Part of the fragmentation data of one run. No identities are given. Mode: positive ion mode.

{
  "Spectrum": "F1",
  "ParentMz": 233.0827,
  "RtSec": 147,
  "peak_list": [[105.0340,100],[113.9617,23],[154.9407,18],[163.0725,31],[176.0820,26],[189.0148,25],[192.9476,16],[197.0146,39],[209.0653,45],[215.0184,35],[215.0440,22],[218.0607,63],[218.9423,24],[226.9661,20]]
}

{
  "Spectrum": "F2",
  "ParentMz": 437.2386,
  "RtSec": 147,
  "peak_list": [[81.0732,8],[134.0614,7],[149.0596,12],[196.1133,8],[287.8773,8],[326.9319,8],[337.1044,12],[356.9875,8],[359.9170,13],[360.4302,8],[397.1431,8],[434.7660,9],[435.0533,10],[437.2350,100]]
}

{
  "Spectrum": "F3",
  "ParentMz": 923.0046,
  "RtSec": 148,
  "peak_list": [[175.9888,6],[234.9707,6],[245.9397,7],[247.9311,15],[250.9098,8],[259.9313,7],[321.9327,14],[453.9535,6],[565.9577,16],[675.9731,5],[677.9745,30],[789.9244,6],[789.9921,50],[923.0085,100]]
}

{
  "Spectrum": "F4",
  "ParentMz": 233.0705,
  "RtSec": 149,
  "peak_list": [[105.0342,100],[136.0149,17],[153.0299,14],[162.0009,14],[181.9569,16],[192.0314,14],[197.0110,32],[198.0144,16],[200.0443,18],[209.0632,56],[214.9894,13],[215.0149,28],[225.9974,15],[228.9560,9]]
}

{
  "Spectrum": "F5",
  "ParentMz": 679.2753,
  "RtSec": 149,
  "peak_list": [[149.0590,3],[337.1047,49],[338.1062,10],[339.1081,3],[365.0912,4],[365.1360,100],[366.1417,25],[366.9219,2],[367.1475,7],[515.3370,3],[523.6434,2],[543.1265,2],[568.9759,3],[588.7377,3]]
}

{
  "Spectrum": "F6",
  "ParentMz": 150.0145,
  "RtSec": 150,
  "peak_list": [[77.0401,19],[88.0106,10],[95.0423,8],[99.0051,12],[105.0347,100],[106.0384,33],[108.9873,9],[122.0156,7],[132.0021,8],[132.9696,7],[136.9292,6],[145.9867,8],[150.0109,18]]
}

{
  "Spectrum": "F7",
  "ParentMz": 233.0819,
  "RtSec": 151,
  "peak_list": [[105.0345,100],[109.0811,18],[117.0022,16],[159.0764,22],[161.9964,14],[163.0726,18],[168.9958,13],[183.0691,26],[196.9095,14],[197.0098,70],[198.0185,23],[209.0667,36],[215.0266,34],[216.1886,15]]
}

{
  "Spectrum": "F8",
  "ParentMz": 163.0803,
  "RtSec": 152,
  "peak_list": [[105.0341,100],[139.9831,12],[144.9994,16]]
}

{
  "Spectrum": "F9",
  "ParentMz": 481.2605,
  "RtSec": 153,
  "peak_list": [[160.0071,6],[163.0730,6],[177.0481,8],[237.1448,9],[241.0388,7],[305.8595,6],[309.9941,7],[384.8640,10],[393.0910,6],[407.0507,14],[419.1310,9],[446.9201,6],[451.0595,10],[481.2574,100]]
}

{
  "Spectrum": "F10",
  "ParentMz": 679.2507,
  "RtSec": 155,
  "peak_list": [[105.0340,2],[285.0176,3],[337.1046,61],[338.1100,10],[358.9875,2],[365.1349,100],[366.1403,28],[367.1493,4]]
}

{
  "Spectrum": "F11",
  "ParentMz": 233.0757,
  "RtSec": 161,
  "peak_list": [[105.0327,15],[118.0952,10],[133.0882,6],[142.9248,8],[157.0441,9],[160.9883,5],[165.0031,9],[179.0087,14],[185.0555,10],[188.9694,6],[195.0090,7],[209.0627,11],[215.0221,35],[233.0790,100]]
}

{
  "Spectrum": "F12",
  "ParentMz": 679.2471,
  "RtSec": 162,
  "peak_list": [[337.1042,52],[338.1113,24],[365.0861,5],[365.1352,100],[366.0970,4],[366.1402,28],[542.9922,2]]
}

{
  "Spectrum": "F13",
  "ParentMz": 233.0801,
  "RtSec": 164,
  "peak_list": [[85.0276,6],[105.0364,12],[149.0610,4],[176.0422,5],[197.0094,9],[197.0408,7],[209.0610,9],[212.9845,5],[215.0232,8],[218.0290,3],[233.0787,100]]
}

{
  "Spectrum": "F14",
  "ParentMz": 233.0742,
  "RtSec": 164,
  "peak_list": [[95.0539,53],[104.9104,49],[105.0339,74],[105.0522,50],[112.9887,46],[163.0709,50],[175.9211,40],[180.9490,50],[197.0105,39],[209.0670,38],[210.9337,32],[215.0235,100],[218.0711,81],[228.9817,50]]
}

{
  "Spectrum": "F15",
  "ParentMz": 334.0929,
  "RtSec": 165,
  "peak_list": [[105.0355,10],[118.9911,3],[149.0594,100],[150.0615,23],[156.0152,4],[185.1070,4],[206.0153,3],[219.0202,3],[227.2094,3],[256.1803,3],[266.9166,6],[277.9267,3],[293.2581,3],[334.0949,7]]
}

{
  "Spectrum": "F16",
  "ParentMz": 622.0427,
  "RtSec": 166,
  "peak_list": [[136.8587,69],[149.0514,93],[215.0236,100],[307.9685,79],[331.9985,76],[359.2633,91],[366.1629,71],[371.0742,74],[419.0221,79],[447.9571,69],[496.0023,64],[514.9481,69],[568.8710,76],[573.9505,79]]
}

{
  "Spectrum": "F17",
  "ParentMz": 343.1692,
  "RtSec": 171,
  "peak_list": [[105.0335,22],[124.9315,5],[149.0590,7],[163.0161,4],[163.0401,5],[163.0752,100],[164.0813,11],[178.9896,4],[190.1251,3],[226.8948,3],[264.9306,4],[265.0833,4],[276.9032,4],[292.9526,4]]
}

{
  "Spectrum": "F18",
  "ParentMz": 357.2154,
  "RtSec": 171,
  "peak_list": [[105.0307,17],[115.0417,13],[140.1408,10],[143.0970,21],[159.0650,15],[163.0754,53],[202.1089,9],[203.1082,9],[209.0002,10],[216.1249,31],[250.1573,69],[355.2549,11],[355.2842,17],[357.2141,100]]
}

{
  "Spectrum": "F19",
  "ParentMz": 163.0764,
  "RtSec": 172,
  "peak_list": [[98.9500,8],[105.0337,100],[123.0772,8],[142.0373,12],[163.0744,38]]
}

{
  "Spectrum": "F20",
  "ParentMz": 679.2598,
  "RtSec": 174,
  "peak_list": [[243.1047,3],[318.3586,3],[337.0200,4],[337.1054,50],[338.1052,12],[339.1155,3],[365.1359,100],[366.1378,21],[367.0906,4],[367.1423,4],[502.7942,3],[507.0266,6],[564.8907,3],[603.4401,3]]
}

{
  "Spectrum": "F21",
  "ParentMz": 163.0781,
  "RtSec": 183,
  "peak_list": [[105.0347,48],[106.0363,8],[108.9534,5],[127.0899,6],[144.0451,6],[163.0746,100]]
}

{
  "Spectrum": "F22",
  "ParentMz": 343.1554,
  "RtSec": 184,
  "peak_list": [[105.0334,28],[145.0790,3],[149.0563,7],[150.0679,2],[163.0758,100],[164.0781,11],[167.1369,3],[183.0157,2],[192.8894,2],[297.0792,3],[319.3900,3],[326.9886,3],[332.4088,3],[341.2878,2]]
}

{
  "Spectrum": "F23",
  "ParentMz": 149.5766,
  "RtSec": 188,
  "peak_list": [[77.0376,12],[88.0150,25],[100.0239,6],[105.0051,8],[105.0334,100],[106.0404,8],[110.9117,7],[116.9701,12],[146.0305,10]]
}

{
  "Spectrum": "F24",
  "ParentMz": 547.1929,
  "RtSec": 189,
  "peak_list": [[173.0109,4],[207.1255,4],[233.0785,18],[234.0800,5],[337.0526,11],[337.1038,100],[338.1080,13],[339.1040,4],[343.8427,4],[365.1382,13],[452.0528,5],[492.3916,4],[526.5150,5],[527.4875,5]]
}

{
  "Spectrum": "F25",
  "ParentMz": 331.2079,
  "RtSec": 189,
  "peak_list": [[105.0315,9],[149.0603,100],[150.0619,7],[211.0601,3],[218.1399,3],[228.2861,3],[229.0804,3],[231.9864,3],[264.9458,4],[285.0626,3],[310.9423,3],[320.8773,3],[329.1949,5],[331.2101,55]]
}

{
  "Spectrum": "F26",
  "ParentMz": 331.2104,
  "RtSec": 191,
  "peak_list": [[78.9139,4],[105.0319,10],[105.0741,3],[131.0031,3],[149.0600,100],[150.0663,11],[160.9916,3],[201.1415,3],[202.1100,3],[212.0284,3],[224.0126,3],[251.0405,3],[267.1753,3],[331.2109,71]]
}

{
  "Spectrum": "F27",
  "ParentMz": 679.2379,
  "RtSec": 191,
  "peak_list": [[149.0139,2],[307.1358,2],[337.0595,3],[337.1099,47],[338.1010,12],[365.0317,2],[365.0768,4],[365.1368,100],[366.1405,19],[368.9584,3],[417.4043,3],[417.9494,3],[425.9445,2],[481.3583,3]]
}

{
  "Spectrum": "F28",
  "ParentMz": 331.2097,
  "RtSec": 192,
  "peak_list": [[105.0328,15],[149.0200,4],[149.0591,100],[150.0635,9],[151.0999,4],[226.9009,3],[232.0067,3],[233.0836,4],[236.9400,3],[239.0473,4],[315.0999,4],[321.1139,4],[329.1908,11],[331.2094,76]]
}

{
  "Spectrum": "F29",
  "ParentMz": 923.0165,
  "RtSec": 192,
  "peak_list": [[245.9338,10],[247.9350,14],[250.9112,9],[268.9320,7],[299.9281,7],[321.9285,18],[337.1068,8],[339.9381,9],[563.9702,7],[565.9630,20],[657.9708,10],[677.9752,35],[789.9900,48],[923.0171,100]]
}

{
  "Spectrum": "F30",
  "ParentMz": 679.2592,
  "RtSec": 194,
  "peak_list": [[102.0916,3],[159.9951,2],[242.9656,3],[290.0820,3],[336.2274,3],[337.0524,4],[337.1031,37],[338.1102,9],[339.1148,3],[365.0642,4],[365.1369,100],[366.1040,3],[366.1429,22],[367.1393,5]]
}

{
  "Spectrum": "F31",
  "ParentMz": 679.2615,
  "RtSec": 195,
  "peak_list": [[337.1066,27],[338.1093,11],[339.1094,2],[354.0310,2],[365.0781,3],[365.1362,100],[366.1415,13],[367.1407,4],[398.8701,3],[436.0220,2],[473.8055,2],[474.8993,2],[622.9946,3],[629.8989,2]]
}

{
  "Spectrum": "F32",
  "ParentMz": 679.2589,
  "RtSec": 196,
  "peak_list": [[215.9836,3],[298.2135,3],[337.0430,6],[337.1052,40],[338.1074,18],[346.2113,2],[363.0149,2],[365.0753,5],[365.1373,100],[366.1391,14],[367.1356,4],[407.0629,3],[521.6049,2],[636.0853,2]]
}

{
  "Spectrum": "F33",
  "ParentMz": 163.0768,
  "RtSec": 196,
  "peak_list": [[105.0355,43],[116.0542,6],[117.0556,4],[130.9937,5],[137.0520,4],[140.0541,4],[151.0663,5],[160.0745,3],[163.0745,100]]
}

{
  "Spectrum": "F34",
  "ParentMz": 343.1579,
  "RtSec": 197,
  "peak_list": [[88.9513,3],[96.9974,2],[105.0333,17],[160.9958,2],[163.0756,100],[164.0409,2],[164.0759,14],[167.0199,3],[197.1968,3],[233.0367,3],[255.0835,3],[296.8752,3],[308.3687,3],[309.8762,3]]
}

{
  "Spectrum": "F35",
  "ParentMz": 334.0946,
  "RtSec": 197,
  "peak_list": [[105.0373,11],[143.0926,3],[149.0598,100],[150.0611,13],[215.0208,5],[216.0264,4],[217.1283,4],[249.0474,4],[271.3253,3],[309.0516,4],[313.0598,4],[324.8979,4],[329.9478,4],[334.0961,26]]
}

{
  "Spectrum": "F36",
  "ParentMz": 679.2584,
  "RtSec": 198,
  "peak_list": [[198.0139,3],[299.8324,4],[337.1054,40],[338.1025,15],[339.1024,5],[365.0807,4],[365.1369,100],[366.1393,18],[367.1595,3],[376.9785,3],[524.6747,3],[540.3976,4],[546.8437,3],[651.0677,3]]
}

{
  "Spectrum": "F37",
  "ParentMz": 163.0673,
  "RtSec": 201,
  "peak_list": [[78.0420,11],[105.0329,100],[119.0166,14],[128.0267,16],[149.0643,24],[149.1035,9],[152.9818,18]]
}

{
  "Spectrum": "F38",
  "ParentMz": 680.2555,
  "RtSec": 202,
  "peak_list": [[337.1054,54],[338.0999,11],[365.1371,100],[366.1392,20],[367.1520,3],[556.4460,2]]
}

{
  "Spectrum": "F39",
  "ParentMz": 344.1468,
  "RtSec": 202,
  "peak_list": [[105.0343,18],[123.1153,2],[149.0587,2],[153.0670,3],[163.0758,100],[164.0817,13],[209.1435,4],[255.8438,2],[257.1067,2],[258.0953,2],[279.0611,2],[303.0211,2],[322.9870,3],[342.2323,3]]
}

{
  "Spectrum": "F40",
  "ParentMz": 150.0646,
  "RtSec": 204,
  "peak_list": [[95.0509,11],[105.0346,100],[111.1156,8],[115.0042,8],[141.0682,12],[150.0637,66]]
}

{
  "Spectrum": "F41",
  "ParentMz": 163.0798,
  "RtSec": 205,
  "peak_list": [[84.9583,12],[101.0802,11],[105.0348,100],[116.9766,14],[119.9754,9],[131.0007,13],[137.0549,26]]
}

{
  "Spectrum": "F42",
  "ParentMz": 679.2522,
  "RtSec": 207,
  "peak_list": [[193.0424,2],[337.1039,49],[338.1057,14],[365.0661,3],[365.1347,100],[366.1403,29],[367.1407,5],[405.0221,2]]
}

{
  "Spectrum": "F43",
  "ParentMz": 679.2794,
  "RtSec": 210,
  "peak_list": [[198.9892,3],[203.1109,3],[245.8204,3],[274.0922,4],[302.1122,4],[309.1714,3],[337.1038,69],[338.1010,14],[365.0501,3],[365.1369,100],[366.1367,27],[367.1467,4],[611.4460,4],[635.2446,4]]
}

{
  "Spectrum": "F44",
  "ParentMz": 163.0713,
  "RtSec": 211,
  "peak_list": [[105.0329,100],[137.0544,12]]
}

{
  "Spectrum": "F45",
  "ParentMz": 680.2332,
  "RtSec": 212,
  "peak_list": [[163.0810,3],[199.1819,4],[275.2936,4],[337.1050,92],[338.1073,14],[364.9148,4],[365.1370,100],[366.1432,34],[366.1880,3],[367.1429,8],[434.7694,3],[569.0157,4],[593.9443,3],[655.5887,3]]
}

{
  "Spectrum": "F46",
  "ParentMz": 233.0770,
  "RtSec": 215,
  "peak_list": [[81.0695,5],[105.0338,31],[128.9986,5],[134.9621,4],[159.0888,7],[172.9550,4],[179.0023,4],[209.0636,12],[211.9433,5],[214.9388,5],[215.0140,4],[218.0820,15],[226.9510,4],[233.0786,100]]
}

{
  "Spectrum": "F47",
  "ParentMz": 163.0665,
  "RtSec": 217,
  "peak_list": [[105.0338,100],[106.0384,9],[116.0021,10],[135.0443,13],[144.9893,12],[147.0487,9],[151.0764,18],[158.9995,19]]
}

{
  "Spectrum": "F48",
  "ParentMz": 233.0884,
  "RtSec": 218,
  "peak_list": [[105.0334,100],[163.0755,15],[179.0081,25],[195.9753,20],[196.0718,15],[197.0120,31],[201.0023,13],[209.0681,62],[209.2598,17],[230.9485,23]]
}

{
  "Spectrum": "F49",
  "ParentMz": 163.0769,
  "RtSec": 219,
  "peak_list": [[105.0326,36],[143.9580,5],[147.9862,6],[149.0638,7],[160.0732,8],[163.0744,100]]
}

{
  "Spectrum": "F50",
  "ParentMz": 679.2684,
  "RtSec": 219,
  "peak_list": [[135.0456,2],[247.0281,2],[314.8750,2],[337.0683,4],[337.1058,45],[338.0878,7],[347.8602,3],[364.9760,3],[365.1343,100],[366.1405,16],[367.1397,4],[492.8662,3],[509.5686,2],[581.2195,3]]
}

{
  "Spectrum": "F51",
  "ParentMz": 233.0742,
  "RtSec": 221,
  "peak_list": [[105.0343,25],[151.0354,4],[162.0069,4],[166.9986,5],[178.9988,6],[185.9237,4],[197.0101,11],[206.0914,5],[209.0707,6],[209.9493,4],[215.0183,14],[217.0749,5],[227.9630,4],[233.0780,100]]
}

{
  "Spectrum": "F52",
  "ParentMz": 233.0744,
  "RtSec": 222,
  "peak_list": [[105.0309,10],[149.0097,5],[160.9889,4],[170.9422,4],[185.9603,5],[188.0101,4],[197.0148,4],[198.0158,5],[199.0109,3],[199.0406,4],[209.0680,15],[215.0237,18],[215.9881,6],[233.0775,100]]
}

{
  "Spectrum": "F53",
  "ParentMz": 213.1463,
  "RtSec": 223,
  "peak_list": [[95.0851,8],[105.0339,14],[150.0638,28],[153.0603,17],[157.0015,8],[158.9799,7],[162.0040,7],[170.9158,8],[185.0164,9],[190.9944,7],[197.0120,7],[199.9880,9],[203.0748,8],[213.1449,100]]
}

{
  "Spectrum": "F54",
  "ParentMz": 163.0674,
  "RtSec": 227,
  "peak_list": [[105.0355,100],[107.0155,16],[116.9654,13],[119.0405,20],[137.0511,17],[154.9579,11],[160.0443,23]]
}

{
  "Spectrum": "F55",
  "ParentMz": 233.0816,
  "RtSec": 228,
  "peak_list": [[105.0156,22],[105.0360,100],[107.0448,29],[154.0232,49],[155.0234,21],[160.9901,40],[179.0036,25],[190.9637,22],[196.9948,20],[197.0172,56],[215.0240,79],[216.9385,43],[229.9923,23]]
}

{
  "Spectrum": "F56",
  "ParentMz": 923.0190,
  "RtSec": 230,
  "peak_list": [[238.9563,10],[247.9317,24],[248.9164,13],[250.9094,12],[321.9315,20],[340.9236,10],[453.9532,13],[545.9641,9],[565.9633,30],[677.9740,58],[678.9761,11],[789.9917,68],[790.9775,11],[923.0121,100]]
}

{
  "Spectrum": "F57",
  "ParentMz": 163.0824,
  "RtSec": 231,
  "peak_list": [[104.9491,8],[105.0338,100],[106.0327,12],[123.0457,9],[131.0499,17]]
}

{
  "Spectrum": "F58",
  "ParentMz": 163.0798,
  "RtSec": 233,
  "peak_list": [[75.0193,23],[95.0507,23],[105.0323,100],[106.0363,21],[119.0476,23],[137.0542,32],[145.9792,20],[152.0675,27]]
}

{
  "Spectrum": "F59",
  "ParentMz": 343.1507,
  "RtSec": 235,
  "peak_list": [[105.0337,15],[106.0365,7],[163.0475,3],[163.0747,100],[164.0800,20],[209.0717,3],[215.9482,3],[264.0810,2],[269.1675,2],[281.0582,2],[304.9840,2],[311.3136,3],[312.0205,2],[340.1013,2]]
}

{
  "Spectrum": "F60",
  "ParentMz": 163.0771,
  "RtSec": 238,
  "peak_list": [[75.9346,6],[97.9910,6],[105.0317,22],[107.0454,8],[119.0866,8],[135.0823,14],[137.0586,10],[139.9809,6],[163.0773,100]]
}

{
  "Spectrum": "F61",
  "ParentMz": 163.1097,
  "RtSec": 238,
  "peak_list": [[95.0479,21],[105.0339,63],[106.0115,11],[106.0385,14],[107.0507,60],[117.9792,15],[119.0021,15],[135.0817,22],[136.0806,17],[145.1118,19],[160.0733,16],[163.1126,100]]
}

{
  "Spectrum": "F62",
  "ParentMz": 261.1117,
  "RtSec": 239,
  "peak_list": [[105.0331,4],[113.9660,7],[134.9431,4],[177.0081,7],[179.0074,5],[197.0181,4],[205.1252,4],[233.1532,4],[234.9623,5],[243.9211,4],[249.0141,5],[249.0460,5],[250.9256,4],[261.1094,100]]
}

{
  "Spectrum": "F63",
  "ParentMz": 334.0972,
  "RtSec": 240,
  "peak_list": [[85.1077,5],[105.0348,11],[135.0066,3],[148.8820,3],[148.9818,3],[149.0596,100],[150.0649,7],[193.1410,4],[197.0087,5],[199.0059,3],[266.8265,4],[286.8816,4],[288.0525,4],[334.1018,22]]
}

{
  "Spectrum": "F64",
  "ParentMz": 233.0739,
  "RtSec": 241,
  "peak_list": [[84.9608,24],[105.0332,100],[164.0742,26],[168.9405,21],[170.9596,22],[197.0083,45],[199.0359,18],[209.0634,36],[209.9801,28],[217.0782,17],[218.0659,24],[221.0723,21]]
}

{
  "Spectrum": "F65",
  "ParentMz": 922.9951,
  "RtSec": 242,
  "peak_list": [[175.9938,11],[185.9532,11],[247.9355,19],[250.9122,11],[321.9259,17],[339.9452,13],[433.9407,15],[545.9504,11],[565.9670,30],[635.9562,12],[677.9805,65],[678.9761,16],[789.9964,100],[790.9916,16]]
}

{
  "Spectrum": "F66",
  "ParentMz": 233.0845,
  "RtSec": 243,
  "peak_list": [[105.0335,21],[131.9713,5],[160.9848,4],[161.0013,7],[163.0760,8],[168.9498,4],[170.9057,6],[179.9909,6],[208.9976,9],[215.0233,7],[217.2363,6],[217.9920,7],[218.0735,11],[233.0808,100]]
}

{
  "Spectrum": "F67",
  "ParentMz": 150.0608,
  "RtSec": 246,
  "peak_list": [[95.0337,12],[104.0011,9],[105.0329,100],[106.0366,7],[131.9289,8],[138.0073,16],[140.9923,13],[150.0616,77]]
}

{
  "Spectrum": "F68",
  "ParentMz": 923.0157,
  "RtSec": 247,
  "peak_list": [[247.9329,12],[248.9178,9],[250.9137,7],[339.9508,9],[431.9500,8],[453.9590,7],[565.9693,19],[657.9814,9],[677.9789,51],[678.9724,7],[789.9895,47],[790.9902,10],[791.0221,10],[923.0113,100]]
}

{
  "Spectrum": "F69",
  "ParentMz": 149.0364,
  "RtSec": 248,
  "peak_list": [[88.9561,6],[92.9014,6],[95.0501,5],[105.0331,100]]
}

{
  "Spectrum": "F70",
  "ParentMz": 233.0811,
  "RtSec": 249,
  "peak_list": [[84.0472,40],[99.0431,36],[103.0403,34],[105.0315,100],[133.0638,27],[161.0655,37],[174.0889,40],[188.9237,32],[197.0052,32],[199.0342,44],[209.0580,40],[215.0200,66]]
}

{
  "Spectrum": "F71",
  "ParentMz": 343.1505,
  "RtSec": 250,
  "peak_list": [[105.0328,13],[106.0377,3],[163.0755,100],[164.0772,15],[207.1353,2],[243.0095,2]]
}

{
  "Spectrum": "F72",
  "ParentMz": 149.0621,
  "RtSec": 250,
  "peak_list": [[105.0305,17],[106.0363,1],[117.0613,3],[121.0394,2],[135.1216,2],[149.0596,100]]
}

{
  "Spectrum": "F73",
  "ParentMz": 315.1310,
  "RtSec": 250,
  "peak_list": [[105.0339,11],[149.0599,100],[150.0625,12]]
}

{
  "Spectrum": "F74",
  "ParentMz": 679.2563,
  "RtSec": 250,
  "peak_list": [[247.8892,3],[315.9683,3],[337.1030,75],[338.1078,10],[343.9787,3],[347.9375,4],[356.8454,3],[365.0602,3],[365.1349,100],[366.1335,23],[373.9761,3],[649.9415,4],[655.1135,4],[677.0811,4]]
}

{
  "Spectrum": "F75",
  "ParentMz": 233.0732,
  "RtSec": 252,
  "peak_list": [[105.0344,100],[106.0331,50],[128.1131,42],[195.1318,42],[205.0670,33],[215.0219,71]]
}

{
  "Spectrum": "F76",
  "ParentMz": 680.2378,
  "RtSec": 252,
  "peak_list": [[204.0792,3],[231.0455,3],[337.1022,64],[338.1107,4],[339.1141,3],[365.0712,6],[365.1358,100],[366.1419,15],[367.1123,3],[367.1377,5],[399.0828,4],[436.3435,2],[519.0414,3],[580.0239,3]]
}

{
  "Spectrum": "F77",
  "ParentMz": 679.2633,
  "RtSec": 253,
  "peak_list": [[240.1314,3],[289.9085,2],[311.2896,3],[337.0684,5],[337.1028,39],[338.1080,6],[365.1375,100],[366.1361,18],[367.1451,3],[422.8837,2],[480.9042,3],[538.9604,2],[618.0552,3],[677.1298,3]]
}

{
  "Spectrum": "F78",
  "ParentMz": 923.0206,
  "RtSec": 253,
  "peak_list": [[229.9249,5],[245.9383,8],[247.9339,8],[248.9169,9],[321.9286,13],[453.9480,10],[563.9727,5],[565.9629,12],[566.9520,7],[677.9795,33],[678.9752,5],[789.9904,43],[790.9967,8],[923.0118,100]]
}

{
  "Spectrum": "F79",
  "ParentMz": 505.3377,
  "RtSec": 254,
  "peak_list": [[163.0637,7],[193.0935,9],[236.1294,7],[240.9867,7],[285.0522,9],[305.2853,8],[312.9703,7],[337.1024,10],[338.1209,12],[395.0429,10],[409.0198,7],[410.9176,12],[437.3293,9],[505.3349,100]]
}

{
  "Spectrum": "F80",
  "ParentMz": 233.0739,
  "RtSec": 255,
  "peak_list": [[105.0323,16],[117.9979,7],[170.9446,4],[174.0592,6],[191.0421,5],[197.0104,7],[198.1082,7],[202.0955,6],[209.0647,8],[215.0172,12],[218.0615,8],[219.0817,8],[233.0776,100]]
}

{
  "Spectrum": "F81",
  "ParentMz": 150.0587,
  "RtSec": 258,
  "peak_list": [[97.9213,12],[98.9767,7],[105.0344,100],[110.0066,8],[119.1422,11]]
}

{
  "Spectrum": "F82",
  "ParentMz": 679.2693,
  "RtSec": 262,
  "peak_list": [[99.9902,3],[320.9171,3],[337.1036,41],[338.1077,20],[342.8582,3],[365.0386,3],[365.1359,100],[366.1036,3],[366.1400,26],[367.1499,4],[400.8976,3],[455.9112,3],[589.8088,3],[658.0837,3]]
}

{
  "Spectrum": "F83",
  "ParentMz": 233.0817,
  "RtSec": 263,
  "peak_list": [[95.0904,53],[105.0345,100],[157.0542,40],[160.9894,22],[179.0052,86],[179.9982,23],[191.0976,26],[199.0354,25],[209.0656,55],[211.0643,32],[211.9593,23],[215.0261,36]]
}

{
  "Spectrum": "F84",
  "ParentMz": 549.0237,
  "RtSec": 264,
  "peak_list": [[179.0010,8],[233.0786,13],[285.0668,8],[286.9811,7],[296.9887,7],[309.9853,10],[337.0468,8],[337.1017,100],[414.0483,9],[418.9423,7],[470.1218,7],[483.3059,8],[487.9356,8],[526.4336,8]]
}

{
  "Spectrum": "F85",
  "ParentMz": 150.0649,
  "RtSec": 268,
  "peak_list": [[82.9581,7],[89.0591,8],[105.0338,59],[106.0408,7],[126.9601,6],[131.9274,7],[131.9981,5],[150.0621,100]]
}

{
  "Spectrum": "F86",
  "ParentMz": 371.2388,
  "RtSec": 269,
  "peak_list": [[117.0037,10],[157.0339,9],[246.9868,7],[255.9252,8],[267.0545,10],[274.9138,15],[307.9351,9],[308.0134,11],[308.8738,7],[325.9887,9],[329.1845,13],[355.1452,7],[359.2505,9],[371.2366,100]]
}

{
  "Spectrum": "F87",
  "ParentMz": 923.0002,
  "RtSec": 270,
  "peak_list": [[232.9202,9],[234.9645,13],[247.9373,16],[321.9287,17],[339.9424,9],[341.9413,9],[545.9552,9],[565.9638,13],[566.9612,10],[657.9851,9],[675.9787,12],[677.9687,45],[789.9904,82],[923.0125,100]]
}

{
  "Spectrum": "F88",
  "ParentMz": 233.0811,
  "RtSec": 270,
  "peak_list": [[105.0316,100],[168.0089,29],[168.9982,41],[190.9621,39],[194.9405,43],[208.9768,45],[215.0310,50]]
}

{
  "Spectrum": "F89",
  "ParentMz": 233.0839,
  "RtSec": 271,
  "peak_list": [[96.9988,45],[105.1214,100],[136.9584,57],[146.9997,64],[169.9548,77],[188.0672,45],[197.0151,89],[203.1154,74],[208.8788,51],[209.0688,68],[213.8990,55],[215.0251,47],[221.0704,72],[230.1823,64]]
}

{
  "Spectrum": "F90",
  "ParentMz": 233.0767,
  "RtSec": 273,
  "peak_list": [[95.0467,8],[138.0109,6],[166.9394,6],[168.9719,7],[186.9363,5],[187.9990,5],[197.0054,12],[209.0689,6],[210.1092,8],[210.1379,5],[210.9769,5],[215.0190,14],[220.0460,8],[233.0769,100]]
}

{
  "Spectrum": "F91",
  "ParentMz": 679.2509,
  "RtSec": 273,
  "peak_list": [[337.0524,7],[337.1028,39],[338.1145,6],[356.1232,3],[365.0549,5],[365.1352,100],[366.1407,16],[367.1461,4],[391.0866,4],[405.9288,3],[461.8945,3],[519.5726,4],[616.9109,5],[627.3063,3]]
}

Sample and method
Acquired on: maXis
Sample: run type: blank
Study: Danone fermentation study
